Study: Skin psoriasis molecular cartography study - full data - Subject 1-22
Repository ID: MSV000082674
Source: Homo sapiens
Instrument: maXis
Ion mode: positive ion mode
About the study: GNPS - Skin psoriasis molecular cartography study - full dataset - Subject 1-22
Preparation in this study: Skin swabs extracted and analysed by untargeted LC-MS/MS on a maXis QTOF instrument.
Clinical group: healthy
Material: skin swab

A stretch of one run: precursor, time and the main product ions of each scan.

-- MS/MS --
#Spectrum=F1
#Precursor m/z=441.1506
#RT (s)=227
105.069 [71]
133.088 [99]
265.092 [85]
270.969 [74]
272.002 [69]
279.126 [100]
355.165 [96]
371.095 [76]
406.963 [97]
413.136 [68]

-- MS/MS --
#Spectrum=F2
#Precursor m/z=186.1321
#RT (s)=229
93.032 [7]
127.089 [7]
140.980 [7]
145.103 [8]
160.975 [7]
163.113 [100]
164.112 [27]
165.113 [6]
181.126 [17]
186.128 [85]

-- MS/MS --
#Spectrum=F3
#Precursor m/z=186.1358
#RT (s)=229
99.060 [7]
107.083 [5]
117.010 [5]
137.055 [4]
145.102 [9]
163.113 [100]
164.115 [6]
181.006 [4]
181.123 [40]
181.953 [4]

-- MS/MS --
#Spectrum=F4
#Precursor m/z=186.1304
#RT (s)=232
93.037 [10]
114.973 [5]
126.142 [5]
129.086 [6]
145.102 [9]
163.113 [100]
164.119 [15]
181.123 [68]
182.126 [15]
186.129 [61]

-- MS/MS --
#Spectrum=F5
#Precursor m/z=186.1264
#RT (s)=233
113.964 [6]
115.957 [5]
127.093 [12]
128.090 [9]
145.105 [9]
163.113 [100]
164.116 [6]
181.125 [31]
182.132 [7]
186.130 [96]

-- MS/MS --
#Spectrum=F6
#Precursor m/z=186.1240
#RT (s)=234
75.022 [4]
127.092 [8]
145.108 [8]
157.084 [6]
162.996 [4]
163.115 [100]
164.112 [6]
177.027 [5]
181.125 [42]
181.950 [11]

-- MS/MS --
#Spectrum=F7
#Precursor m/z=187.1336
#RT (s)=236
97.049 [4]
97.991 [5]
99.062 [4]
145.106 [7]
163.115 [100]
164.120 [7]
165.114 [9]
181.126 [27]
181.950 [6]
187.130 [14]

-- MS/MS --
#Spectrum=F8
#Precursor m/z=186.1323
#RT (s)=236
89.042 [6]
95.083 [6]
99.065 [7]
127.098 [6]
145.103 [11]
163.114 [87]
164.115 [6]
181.124 [17]
182.126 [15]
186.131 [100]

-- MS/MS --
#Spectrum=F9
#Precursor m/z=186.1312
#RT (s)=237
79.023 [5]
99.064 [6]
127.096 [11]
139.112 [5]
145.104 [6]
163.114 [100]
164.119 [7]
181.124 [44]
181.952 [6]
186.130 [55]

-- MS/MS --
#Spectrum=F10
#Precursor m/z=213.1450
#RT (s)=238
110.103 [9]
152.113 [12]
162.003 [7]
190.965 [8]
213.145 [100]

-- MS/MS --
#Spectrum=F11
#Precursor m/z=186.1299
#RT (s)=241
93.036 [6]
121.064 [6]
145.103 [18]
163.115 [92]
164.115 [7]
167.074 [5]
167.096 [5]
181.125 [28]
181.951 [8]
186.130 [100]

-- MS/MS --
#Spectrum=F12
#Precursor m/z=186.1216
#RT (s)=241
89.038 [4]
107.055 [4]
117.073 [4]
145.107 [20]
162.984 [5]
163.114 [100]
164.120 [16]
165.120 [8]
181.125 [31]
182.131 [8]

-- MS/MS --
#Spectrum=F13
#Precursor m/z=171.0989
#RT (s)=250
93.067 [23]
99.048 [24]
171.101 [100]

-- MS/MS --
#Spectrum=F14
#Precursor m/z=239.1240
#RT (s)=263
201.936 [100]

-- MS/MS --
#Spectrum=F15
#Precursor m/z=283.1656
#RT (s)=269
107.048 [50]
123.112 [8]
137.092 [5]
189.126 [45]
201.007 [7]
225.127 [6]
238.930 [7]
258.113 [7]
281.173 [7]
283.168 [100]

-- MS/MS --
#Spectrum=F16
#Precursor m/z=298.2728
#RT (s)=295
107.045 [27]
177.161 [21]
183.103 [43]
258.930 [24]
263.006 [29]
278.253 [69]
279.229 [25]
280.266 [96]
281.257 [30]
298.271 [100]

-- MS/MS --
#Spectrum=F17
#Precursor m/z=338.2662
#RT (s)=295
95.085 [19]
171.137 [23]
196.126 [15]
253.937 [14]
287.123 [21]
289.106 [19]
307.126 [18]
318.183 [7]
321.231 [13]
338.263 [100]

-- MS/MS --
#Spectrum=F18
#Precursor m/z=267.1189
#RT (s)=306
97.990 [29]
113.056 [66]
119.048 [36]
128.156 [34]
131.073 [40]
202.846 [20]
237.030 [40]
249.101 [18]
250.191 [22]
267.121 [100]

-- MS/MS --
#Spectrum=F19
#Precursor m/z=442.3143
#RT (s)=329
84.962 [12]
86.101 [13]
195.070 [12]
290.209 [8]
300.294 [11]
310.958 [7]
338.292 [13]
355.122 [10]
424.273 [4]
442.317 [100]

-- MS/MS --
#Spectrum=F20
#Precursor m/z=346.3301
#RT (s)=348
160.088 [46]
183.086 [41]
245.222 [28]
285.294 [27]
287.198 [34]
296.770 [8]
301.161 [34]
310.298 [44]
327.264 [25]
328.323 [100]

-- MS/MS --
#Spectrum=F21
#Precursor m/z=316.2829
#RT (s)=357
106.083 [95]
170.038 [68]
201.129 [100]
273.221 [69]
314.207 [71]
314.238 [83]

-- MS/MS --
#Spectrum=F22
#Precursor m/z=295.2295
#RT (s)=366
91.056 [22]
95.087 [21]
121.104 [16]
133.098 [15]
135.118 [21]
137.137 [14]
179.142 [80]
180.147 [24]
277.214 [100]
278.218 [50]

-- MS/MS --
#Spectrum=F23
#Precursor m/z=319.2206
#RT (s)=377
205.010 [22]
301.257 [100]

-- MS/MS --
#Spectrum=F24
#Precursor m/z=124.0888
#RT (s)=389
84.040 [8]
104.038 [2]
107.058 [8]
124.088 [100]

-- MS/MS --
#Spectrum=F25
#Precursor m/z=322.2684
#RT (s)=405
136.072 [19]
156.140 [16]
159.114 [18]
260.019 [12]
303.160 [21]
305.176 [18]
305.244 [14]
322.270 [100]

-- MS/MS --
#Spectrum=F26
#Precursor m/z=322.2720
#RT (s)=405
114.008 [14]
165.082 [53]
172.881 [26]
187.145 [100]
190.035 [70]
274.904 [58]
295.857 [63]
303.141 [70]
307.204 [25]
316.217 [14]

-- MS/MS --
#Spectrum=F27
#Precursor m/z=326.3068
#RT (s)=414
83.089 [46]
94.995 [18]
101.053 [52]
251.160 [49]
255.207 [21]
281.205 [35]
282.267 [10]
309.284 [100]

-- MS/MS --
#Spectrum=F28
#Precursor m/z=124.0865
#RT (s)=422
124.039 [17]
124.086 [100]

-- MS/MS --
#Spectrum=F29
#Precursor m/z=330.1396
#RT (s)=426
97.104 [15]
177.085 [14]
239.234 [30]
240.250 [13]
267.008 [13]
299.059 [100]
300.066 [50]
301.061 [22]
313.114 [22]
313.270 [40]

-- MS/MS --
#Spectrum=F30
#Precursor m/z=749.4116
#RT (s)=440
199.059 [3]
253.089 [3]
418.258 [3]
629.451 [5]
630.464 [5]
648.480 [3]
649.480 [4]
653.376 [3]
670.550 [3]
749.412 [100]

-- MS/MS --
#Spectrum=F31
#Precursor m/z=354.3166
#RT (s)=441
131.088 [7]
148.087 [4]
154.098 [6]
313.294 [18]
314.293 [15]
331.304 [79]
332.312 [32]
349.311 [8]
350.325 [5]
354.320 [100]

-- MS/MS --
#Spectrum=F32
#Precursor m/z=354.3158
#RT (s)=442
85.050 [9]
95.018 [9]
117.071 [28]
131.088 [12]
153.123 [9]
176.968 [9]
313.288 [18]
331.300 [100]
332.304 [18]
354.319 [88]

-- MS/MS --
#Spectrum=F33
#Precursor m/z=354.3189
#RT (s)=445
97.050 [9]
118.070 [7]
131.087 [12]
187.147 [7]
313.295 [15]
331.302 [85]
332.305 [20]
333.305 [8]
349.313 [21]
354.318 [100]

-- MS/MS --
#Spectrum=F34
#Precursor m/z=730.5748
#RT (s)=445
143.105 [39]
177.107 [84]
198.983 [48]
221.149 [41]
380.139 [40]
419.214 [40]
447.246 [39]
713.604 [40]
714.546 [100]
715.479 [41]

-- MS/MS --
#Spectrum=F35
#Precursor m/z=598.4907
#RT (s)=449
89.056 [21]
133.090 [38]
134.093 [15]
177.112 [38]
178.118 [14]
322.024 [13]
581.452 [24]
581.493 [16]
596.389 [15]
598.482 [100]

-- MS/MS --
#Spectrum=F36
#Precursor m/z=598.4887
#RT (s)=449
85.101 [7]
89.058 [16]
133.084 [18]
164.079 [5]
177.112 [18]
221.135 [10]
581.469 [50]
582.443 [7]
582.489 [13]
598.495 [100]

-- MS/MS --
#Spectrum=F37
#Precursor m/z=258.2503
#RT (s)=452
89.062 [59]
95.086 [33]
104.078 [21]
117.092 [54]
153.126 [21]
174.143 [23]
187.163 [23]
202.139 [19]
218.102 [28]
258.250 [100]

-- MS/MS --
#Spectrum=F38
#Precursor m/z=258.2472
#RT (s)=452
89.061 [28]
103.074 [66]
121.102 [19]
136.116 [17]
159.142 [18]
164.093 [18]
199.072 [21]
231.147 [18]
256.272 [15]
258.250 [100]

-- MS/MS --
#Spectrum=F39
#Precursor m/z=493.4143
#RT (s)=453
117.089 [31]
127.150 [24]
133.085 [29]
151.090 [23]
177.115 [62]
279.147 [24]
283.174 [100]
436.251 [25]
490.351 [24]
493.411 [81]

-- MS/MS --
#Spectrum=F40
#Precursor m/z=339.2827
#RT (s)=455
126.132 [37]
135.117 [22]
183.058 [17]
214.101 [23]
254.056 [23]
262.869 [20]
294.148 [32]
318.175 [18]
337.138 [22]
339.287 [100]

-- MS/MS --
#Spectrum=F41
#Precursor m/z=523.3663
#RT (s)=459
161.125 [24]
195.134 [20]
199.935 [18]
211.091 [58]
259.132 [18]
267.128 [22]
279.250 [20]
293.215 [18]
379.105 [27]
521.347 [100]

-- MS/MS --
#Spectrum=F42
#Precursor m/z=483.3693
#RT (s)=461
95.085 [9]
97.077 [8]
125.093 [18]
172.103 [6]
199.100 [6]
227.129 [14]
275.051 [6]
325.263 [7]
481.356 [11]
483.374 [100]

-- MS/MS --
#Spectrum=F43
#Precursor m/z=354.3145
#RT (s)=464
97.103 [5]
117.073 [7]
131.088 [5]
147.084 [6]
313.291 [22]
314.297 [5]
331.301 [100]
332.299 [13]
333.298 [5]
354.319 [82]

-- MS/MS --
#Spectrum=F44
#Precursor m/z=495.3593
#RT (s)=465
121.101 [4]
168.040 [7]
195.140 [5]
229.191 [5]
237.132 [4]
239.119 [4]
239.231 [6]
253.076 [4]
492.346 [4]
495.367 [100]

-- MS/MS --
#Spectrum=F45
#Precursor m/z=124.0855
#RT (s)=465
95.061 [4]
124.086 [100]

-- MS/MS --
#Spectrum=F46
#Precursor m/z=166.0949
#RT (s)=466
120.081 [4]
124.085 [12]
125.069 [2]
166.098 [100]

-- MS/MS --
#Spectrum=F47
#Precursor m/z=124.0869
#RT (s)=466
98.070 [4]
124.087 [100]

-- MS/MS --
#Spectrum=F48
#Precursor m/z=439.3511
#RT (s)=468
123.112 [39]
179.180 [100]
208.114 [48]
242.159 [44]
279.122 [40]
286.126 [40]
287.196 [62]
291.210 [41]
371.167 [52]
421.348 [62]

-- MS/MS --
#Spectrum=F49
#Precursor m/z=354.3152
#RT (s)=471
77.024 [5]
79.053 [4]
95.016 [7]
301.253 [3]
313.288 [18]
314.299 [6]
331.300 [69]
332.306 [26]
349.313 [9]
354.319 [100]

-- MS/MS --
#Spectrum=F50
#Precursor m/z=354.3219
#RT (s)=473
99.061 [10]
131.085 [6]
147.083 [6]
167.129 [7]
313.289 [20]
331.301 [100]
332.307 [18]
333.301 [8]
349.309 [8]
354.317 [79]

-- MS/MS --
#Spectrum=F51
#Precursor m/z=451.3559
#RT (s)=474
133.101 [29]
163.146 [31]
177.166 [20]
187.150 [25]
201.162 [96]
203.175 [38]
227.179 [20]
247.170 [32]
391.338 [100]
451.362 [69]

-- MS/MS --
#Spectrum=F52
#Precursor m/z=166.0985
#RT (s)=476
124.085 [14]
148.080 [3]
166.096 [100]

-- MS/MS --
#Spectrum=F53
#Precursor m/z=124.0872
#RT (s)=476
123.092 [4]
123.944 [2]
124.036 [10]
124.087 [100]

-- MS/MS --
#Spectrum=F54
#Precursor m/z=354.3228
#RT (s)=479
99.063 [4]
113.030 [5]
295.280 [5]
313.295 [23]
314.291 [10]
331.300 [100]
332.304 [26]
333.300 [6]
349.305 [11]
354.319 [91]

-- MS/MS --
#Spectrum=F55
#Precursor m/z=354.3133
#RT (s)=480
95.015 [5]
99.061 [3]
117.072 [4]
131.086 [5]
147.079 [3]
313.292 [18]
331.302 [69]
332.304 [9]
349.313 [10]
354.318 [100]

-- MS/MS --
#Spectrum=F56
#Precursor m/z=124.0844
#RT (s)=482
123.094 [6]
123.115 [5]
123.132 [5]
124.034 [10]
124.087 [100]

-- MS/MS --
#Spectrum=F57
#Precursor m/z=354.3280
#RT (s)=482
83.031 [6]
117.071 [7]
131.089 [7]
147.083 [6]
295.286 [5]
313.287 [24]
314.151 [6]
331.302 [100]
332.306 [24]
349.308 [8]

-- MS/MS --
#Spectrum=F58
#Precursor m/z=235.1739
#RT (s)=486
86.097 [93]
150.058 [100]
166.050 [75]
173.088 [85]
177.102 [97]
190.094 [93]

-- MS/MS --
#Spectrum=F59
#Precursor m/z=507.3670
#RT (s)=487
101.062 [5]
161.097 [4]
168.037 [3]
179.062 [5]
348.294 [3]
419.292 [4]
473.437 [4]
505.350 [8]
505.420 [5]
507.362 [100]

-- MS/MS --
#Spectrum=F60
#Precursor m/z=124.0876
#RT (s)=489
107.069 [3]
124.087 [100]

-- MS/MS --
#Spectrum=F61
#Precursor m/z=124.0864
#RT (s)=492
123.092 [9]
124.036 [11]
124.086 [100]
124.153 [1]

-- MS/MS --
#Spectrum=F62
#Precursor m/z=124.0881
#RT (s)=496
83.062 [1]
96.940 [1]
107.058 [1]
124.087 [100]

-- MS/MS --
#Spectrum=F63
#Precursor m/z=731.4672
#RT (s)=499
133.084 [7]
175.134 [7]
197.124 [7]
250.112 [10]
255.156 [8]
373.102 [7]
483.392 [6]
543.363 [10]
727.536 [6]
731.471 [100]

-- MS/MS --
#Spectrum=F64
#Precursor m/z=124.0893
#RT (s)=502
106.068 [1]
124.087 [100]

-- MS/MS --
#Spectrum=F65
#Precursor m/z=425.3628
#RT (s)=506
99.079 [6]
154.164 [5]
205.194 [5]
237.107 [8]
241.158 [7]
279.119 [6]
295.112 [8]
324.324 [14]
385.255 [5]
425.360 [100]

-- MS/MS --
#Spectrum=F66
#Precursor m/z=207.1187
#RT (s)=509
124.088 [10]
148.086 [12]
149.047 [5]
150.070 [8]
165.113 [66]
166.095 [12]
190.094 [9]
191.095 [5]
207.122 [100]

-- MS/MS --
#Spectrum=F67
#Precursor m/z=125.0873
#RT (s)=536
107.083 [100]

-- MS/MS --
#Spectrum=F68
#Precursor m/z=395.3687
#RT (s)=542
97.100 [15]
101.074 [16]
105.074 [13]
145.107 [25]
160.121 [12]
175.146 [13]
186.128 [12]
276.281 [11]
289.275 [17]
395.368 [100]

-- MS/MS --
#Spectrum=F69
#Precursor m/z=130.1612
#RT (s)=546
86.063 [6]
88.051 [6]
121.970 [7]
130.159 [100]

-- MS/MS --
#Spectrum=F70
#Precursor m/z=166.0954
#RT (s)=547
93.038 [2]
97.074 [2]
108.056 [2]
124.086 [21]
125.080 [1]
125.846 [2]
148.086 [2]
149.081 [2]
152.054 [1]
166.096 [100]

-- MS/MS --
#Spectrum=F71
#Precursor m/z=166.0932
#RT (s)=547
83.061 [2]
84.041 [1]
124.085 [27]
125.082 [2]
166.097 [100]

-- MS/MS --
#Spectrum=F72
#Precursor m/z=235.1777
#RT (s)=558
86.097 [39]
87.095 [3]
109.080 [3]
110.062 [6]
171.107 [5]
235.180 [100]

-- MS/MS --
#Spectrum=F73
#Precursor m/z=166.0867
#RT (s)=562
108.050 [11]
109.062 [8]
124.046 [7]
124.086 [100]
125.071 [14]
148.084 [17]
150.069 [10]

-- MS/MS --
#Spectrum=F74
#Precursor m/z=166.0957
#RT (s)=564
107.058 [1]
124.086 [15]
125.091 [2]
145.029 [1]
166.097 [100]

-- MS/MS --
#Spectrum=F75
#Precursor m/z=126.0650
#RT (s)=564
85.032 [7]
126.065 [100]
